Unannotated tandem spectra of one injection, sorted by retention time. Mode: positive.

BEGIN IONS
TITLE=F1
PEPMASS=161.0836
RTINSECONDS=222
56.9654 226
60.9585 55
69.0705 42
72.0815 33
72.9376 61
78.9309 40
78.9502 58
84.9602 231
88.9533 46
97.9917 50
105.0703 55
113.9637 54
114.9710 140
120.0238 61
137.9863 291
138.0341 999
161.0827 60
END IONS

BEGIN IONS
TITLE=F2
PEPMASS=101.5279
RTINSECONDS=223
56.9655 999
70.0131 177
79.0183 541
88.0235 177
END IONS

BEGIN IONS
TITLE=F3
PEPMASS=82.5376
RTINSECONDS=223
55.0549 539
56.9654 999
58.9615 173
71.0297 703
80.0348 205
END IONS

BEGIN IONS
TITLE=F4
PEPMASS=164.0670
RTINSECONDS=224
56.9656 35
82.0143 165
84.0559 22
84.9601 35
100.0246 999
102.0912 25
113.9641 24
116.9662 43
117.9664 34
118.0351 313
120.1017 27
123.0403 141
130.0100 36
139.9828 23
140.0297 46
140.9819 115
141.0246 400
141.0515 30
END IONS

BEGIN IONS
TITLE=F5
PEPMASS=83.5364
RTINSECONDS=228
56.0502 999
63.1904 154
66.9758 141
78.5125 127
78.5479 122
80.2038 118
END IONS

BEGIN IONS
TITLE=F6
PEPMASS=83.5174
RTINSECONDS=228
53.5414 196
55.0549 351
56.0502 999
68.2820 187
END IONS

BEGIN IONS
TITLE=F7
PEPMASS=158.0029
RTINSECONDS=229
56.9656 46
78.9975 242
97.0079 696
106.9922 585
112.0754 23
120.0235 47
125.0025 999
130.0079 85
148.0184 110
158.0031 35
END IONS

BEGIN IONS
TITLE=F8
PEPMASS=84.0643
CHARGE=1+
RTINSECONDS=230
56.0502 999
END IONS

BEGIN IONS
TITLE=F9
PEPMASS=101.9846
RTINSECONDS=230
56.9655 999
70.0131 109
79.0184 543
88.0235 227
END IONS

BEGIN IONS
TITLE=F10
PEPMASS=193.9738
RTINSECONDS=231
58.0658 263
107.0493 191
135.0440 999
END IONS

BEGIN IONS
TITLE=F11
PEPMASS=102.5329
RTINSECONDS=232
56.9655 999
70.0130 118
79.0184 396
88.0236 208
END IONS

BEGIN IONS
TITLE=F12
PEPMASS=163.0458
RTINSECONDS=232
80.9456 168
84.9601 65
98.9562 63
105.0340 31
116.9663 309
122.0192 59
138.0341 75
139.9821 515
140.0298 999
163.0458 510
END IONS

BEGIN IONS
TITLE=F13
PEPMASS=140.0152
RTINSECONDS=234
56.9655 272
57.9354 37
74.0970 999
80.9456 29
114.0891 77
116.9652 148
116.9731 60
END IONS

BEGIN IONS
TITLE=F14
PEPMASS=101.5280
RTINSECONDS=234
56.9655 999
70.0131 168
79.0183 525
88.0235 166
END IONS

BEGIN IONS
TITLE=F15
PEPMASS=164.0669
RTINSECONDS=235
80.9454 29
82.0142 147
91.0542 23
100.0246 999
102.0914 24
116.9658 31
117.9662 21
118.0352 223
123.0138 25
123.0406 140
139.9812 37
140.0294 77
140.9818 87
141.0246 372
END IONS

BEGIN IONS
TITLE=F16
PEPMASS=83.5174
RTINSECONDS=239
55.0549 322
56.0502 999
END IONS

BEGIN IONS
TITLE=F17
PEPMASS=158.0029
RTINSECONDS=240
56.9655 60
78.9975 214
97.0079 664
106.9921 530
112.0757 26
112.1121 29
120.0235 73
125.0025 999
130.0080 96
148.0183 82
158.0024 25
END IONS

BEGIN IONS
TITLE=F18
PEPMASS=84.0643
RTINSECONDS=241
56.0502 999
END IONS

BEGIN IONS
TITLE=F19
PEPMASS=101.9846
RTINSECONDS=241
56.9655 999
70.0131 118
79.0184 433
88.0235 259
END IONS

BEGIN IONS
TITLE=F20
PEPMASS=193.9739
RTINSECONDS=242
58.0658 261
107.0494 175
135.0441 999
END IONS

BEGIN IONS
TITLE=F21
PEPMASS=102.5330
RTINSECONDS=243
56.9655 999
61.0079 34
70.0132 102
79.0184 445
88.0235 195
END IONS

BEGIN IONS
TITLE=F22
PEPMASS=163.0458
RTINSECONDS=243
80.9456 132
84.9602 39
98.9561 32
105.0338 30
116.9662 197
122.0191 72
138.0342 81
139.9821 344
140.0297 999
163.0460 497
END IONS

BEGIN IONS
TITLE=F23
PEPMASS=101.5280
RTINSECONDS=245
56.9655 999
70.0131 164
79.0183 532
88.0235 166
END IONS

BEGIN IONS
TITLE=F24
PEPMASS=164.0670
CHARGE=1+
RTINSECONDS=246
56.9655 35
73.0790 21
82.0142 186
84.9601 20
100.0247 999
117.9664 35
118.0350 221
118.0656 25
120.1023 22
123.0403 106
140.0295 82
140.9819 104
141.0247 438
141.0509 42
END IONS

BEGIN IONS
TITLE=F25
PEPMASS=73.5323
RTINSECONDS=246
56.0502 999
57.0342 194
69.9455 71
END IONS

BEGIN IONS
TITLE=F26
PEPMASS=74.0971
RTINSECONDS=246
53.0016 11
56.0502 357
57.0343 146
57.0706 18
64.9080 12
72.2235 22
74.0970 999
END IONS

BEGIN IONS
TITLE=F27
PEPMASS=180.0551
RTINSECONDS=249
54.0346 75
56.9655 999
97.9917 270
116.0021 140
134.0123 25
139.0176 37
156.9742 26
159.9922 22
174.9848 212
END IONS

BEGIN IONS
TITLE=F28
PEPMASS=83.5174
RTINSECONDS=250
55.0549 166
56.0501 999
71.0484 203
71.0518 391
END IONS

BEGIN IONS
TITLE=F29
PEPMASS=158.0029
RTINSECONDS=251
56.9654 59
78.9975 209
97.0079 696
106.9922 549
112.0759 27
112.1121 26
113.0599 28
120.0238 74
125.0025 999
130.0078 100
148.0182 120
158.0025 34
END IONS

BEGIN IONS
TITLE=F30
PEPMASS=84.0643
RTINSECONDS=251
56.0502 999
74.9919 34
END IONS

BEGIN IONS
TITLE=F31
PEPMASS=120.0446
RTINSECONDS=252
59.0736 67
97.0078 69
102.0916 999
104.9074 55
120.0444 80
END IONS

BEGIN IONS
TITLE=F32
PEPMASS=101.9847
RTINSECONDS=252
56.9655 999
70.0131 121
79.0184 510
88.0236 259
END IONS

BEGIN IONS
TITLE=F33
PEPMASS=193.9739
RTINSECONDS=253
58.0659 255
107.0494 184
135.0441 999
138.0549 34
END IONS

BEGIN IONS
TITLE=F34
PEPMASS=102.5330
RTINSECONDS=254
56.9655 999
70.0132 110
79.0184 414
88.0236 232
END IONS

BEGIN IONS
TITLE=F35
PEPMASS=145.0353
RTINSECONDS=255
60.9872 47
78.9976 66
84.9601 24
97.0080 107
104.0088 29
121.9664 32
122.0194 999
145.0352 103
END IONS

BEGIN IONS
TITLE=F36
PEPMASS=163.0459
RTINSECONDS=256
80.9456 122
84.9603 46
98.9558 37
105.0339 34
116.9663 189
117.0701 37
122.0187 71
138.0340 90
139.9821 326
140.0298 999
145.0647 33
163.0457 543
END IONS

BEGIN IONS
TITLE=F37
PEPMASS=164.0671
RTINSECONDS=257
56.9654 24
82.0143 139
84.9604 26
100.0247 999
102.0919 27
102.9504 21
116.9662 23
118.0350 270
123.0407 166
140.0297 43
140.9821 72
141.0246 331
141.0333 43
141.0506 37
END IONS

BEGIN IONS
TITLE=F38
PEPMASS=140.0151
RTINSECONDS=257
56.9655 287
74.0970 999
114.0891 81
116.9661 99
116.9729 55
END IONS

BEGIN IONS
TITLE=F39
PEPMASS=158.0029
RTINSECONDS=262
56.9655 69
78.9975 233
97.0079 738
106.9922 581
112.1120 42
120.0235 71
125.0025 999
130.0080 139
148.0182 136
158.0020 21
END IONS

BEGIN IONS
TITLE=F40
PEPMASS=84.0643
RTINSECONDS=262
56.0502 999
END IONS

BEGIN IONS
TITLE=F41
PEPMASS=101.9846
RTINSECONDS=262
56.9655 999
70.0131 128
79.0184 518
88.0235 257
END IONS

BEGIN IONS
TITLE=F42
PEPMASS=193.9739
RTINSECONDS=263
58.0658 249
107.0493 177
135.0440 999
END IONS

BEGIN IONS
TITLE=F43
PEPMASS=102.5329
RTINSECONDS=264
56.9655 999
70.0131 110
79.0184 420
88.0235 239
END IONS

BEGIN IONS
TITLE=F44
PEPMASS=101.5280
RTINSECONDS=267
56.9655 999
70.0131 160
79.0184 505
88.0235 177
END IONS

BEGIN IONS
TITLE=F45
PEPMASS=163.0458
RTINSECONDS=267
80.9457 89
84.9602 39
105.0337 275
116.9663 152
122.0192 62
138.0341 59
139.9821 251
140.0298 999
163.0458 529
END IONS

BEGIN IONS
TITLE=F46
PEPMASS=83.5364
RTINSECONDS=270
56.0502 999
60.8287 197
72.2261 262
END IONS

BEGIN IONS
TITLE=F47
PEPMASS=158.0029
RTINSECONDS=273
56.9654 64
78.9975 235
97.0079 664
106.9922 507
113.0598 21
120.0236 58
125.0025 999
130.0080 129
148.0185 152
158.0031 37
END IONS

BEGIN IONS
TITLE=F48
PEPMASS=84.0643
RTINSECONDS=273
56.0502 999
65.0179 31
65.0980 33
67.0548 44
END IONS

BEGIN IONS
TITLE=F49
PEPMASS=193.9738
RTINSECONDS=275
56.9655 36
58.0658 238
107.0493 183
135.0440 999
END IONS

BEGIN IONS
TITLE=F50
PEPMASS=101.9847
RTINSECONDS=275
56.9655 999
70.0131 115
79.0184 468
88.0235 224
END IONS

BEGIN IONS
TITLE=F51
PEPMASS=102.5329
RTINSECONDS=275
56.9655 999
70.0131 96
79.0184 425
88.0235 210
END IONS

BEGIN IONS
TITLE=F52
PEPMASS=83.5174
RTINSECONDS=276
56.0502 999
63.1668 202
71.8338 189
71.8376 310
END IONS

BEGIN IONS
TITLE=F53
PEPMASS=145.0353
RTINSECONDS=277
60.9871 49
78.9975 72
84.9600 25
97.0079 113
104.0089 31
121.9663 34
122.0193 999
145.0351 121
END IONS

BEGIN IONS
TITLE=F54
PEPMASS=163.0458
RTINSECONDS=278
56.9655 35
80.9455 94
84.9602 37
98.9557 25
105.0338 88
116.9663 131
122.0188 57
138.0337 62
139.9821 272
140.0297 999
163.0458 496
END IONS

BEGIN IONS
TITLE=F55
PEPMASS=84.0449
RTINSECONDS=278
56.0502 235
84.0449 999
END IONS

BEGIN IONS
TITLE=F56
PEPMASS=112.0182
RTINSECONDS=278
56.9655 773
61.0403 305
68.0080 365
70.9425 61
73.0422 78
74.9760 65
77.0132 999
79.9971 101
86.0185 347
89.0024 821
98.0074 658
END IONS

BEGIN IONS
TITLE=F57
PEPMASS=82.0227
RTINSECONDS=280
56.9655 999
71.9506 24
79.0184 59
END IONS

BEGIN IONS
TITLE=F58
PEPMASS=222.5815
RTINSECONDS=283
54.0346 52
56.9655 138
84.9966 21
103.0070 68
121.0174 27
158.9697 60
163.0180 22
170.0121 24
174.9847 51
176.9805 999
181.9859 81
184.0282 39
188.0231 73
194.9913 141
199.9965 750
202.0385 90
END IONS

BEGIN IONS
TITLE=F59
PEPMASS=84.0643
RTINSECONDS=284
54.9657 35
56.0502 999
69.0579 47
80.1047 33
END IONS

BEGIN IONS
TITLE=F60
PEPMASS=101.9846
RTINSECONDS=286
56.9655 999
70.0131 127
79.0184 473
88.0236 250
END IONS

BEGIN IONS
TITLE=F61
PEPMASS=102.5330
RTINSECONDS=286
56.9655 999
70.0130 86
79.0184 392
88.0236 137
END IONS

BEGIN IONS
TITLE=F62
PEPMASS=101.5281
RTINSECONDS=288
56.9655 999
70.0131 147
79.0183 482
88.0235 164
END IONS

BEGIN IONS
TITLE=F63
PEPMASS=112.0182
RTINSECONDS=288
53.9008 51
56.9655 562
61.0404 252
68.0081 290
74.0213 56
77.0133 999
86.0186 309
89.0022 764
98.0075 417
END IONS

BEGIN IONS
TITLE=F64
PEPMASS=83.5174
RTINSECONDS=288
56.0501 999
58.8880 199
66.2786 199
71.6317 246
71.6349 267
END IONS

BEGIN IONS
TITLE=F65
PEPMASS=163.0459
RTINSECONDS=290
80.9456 71
84.9602 45
105.0339 64
116.9663 132
122.0192 63
138.0338 75
139.9821 219
140.0298 999
163.0458 552
END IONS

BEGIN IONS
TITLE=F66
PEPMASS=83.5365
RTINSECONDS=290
52.6831 157
53.7429 167
56.0502 999
63.0917 188
72.5043 150
END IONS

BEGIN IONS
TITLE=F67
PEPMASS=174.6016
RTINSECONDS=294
56.9655 164
58.9612 228
84.9601 999
92.9499 468
99.0034 146
99.9870 197
102.9707 155
113.9637 291
117.9977 107
122.0192 246
123.0230 151
125.9861 103
141.9581 151
148.0880 152
150.0136 137
151.0176 145
159.9689 110
163.0931 155
END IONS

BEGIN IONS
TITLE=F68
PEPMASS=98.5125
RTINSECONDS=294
56.9655 999
END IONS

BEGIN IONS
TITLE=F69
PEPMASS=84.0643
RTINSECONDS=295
56.0502 999
80.0864 36
END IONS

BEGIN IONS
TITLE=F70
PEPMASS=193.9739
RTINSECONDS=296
58.0658 239
107.0494 186
135.0441 999
176.0709 25
END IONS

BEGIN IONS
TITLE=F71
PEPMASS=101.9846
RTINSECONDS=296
56.9655 999
70.0132 124
79.0184 496
88.0235 259
97.0286 22
END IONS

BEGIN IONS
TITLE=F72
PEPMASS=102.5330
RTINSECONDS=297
56.9655 999
70.0132 110
79.0184 400
88.0235 225
END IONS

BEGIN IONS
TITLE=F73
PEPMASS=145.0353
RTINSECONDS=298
60.9871 41
62.9297 22
78.9975 63
84.9600 20
97.0079 112
104.0089 38
121.9662 44
122.0193 999
145.0351 125
END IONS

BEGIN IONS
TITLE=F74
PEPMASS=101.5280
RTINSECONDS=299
56.9655 999
70.0131 156
79.0183 470
88.0235 162
END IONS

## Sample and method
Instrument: Q Exactive Plus
Setting: city: Tampa
Material: backyard soil
Extract: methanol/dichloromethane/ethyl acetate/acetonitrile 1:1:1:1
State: FL
Method: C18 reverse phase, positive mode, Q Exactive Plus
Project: Universtiy of Oklahoma USA soils 2019
Tags: soil, citizen science
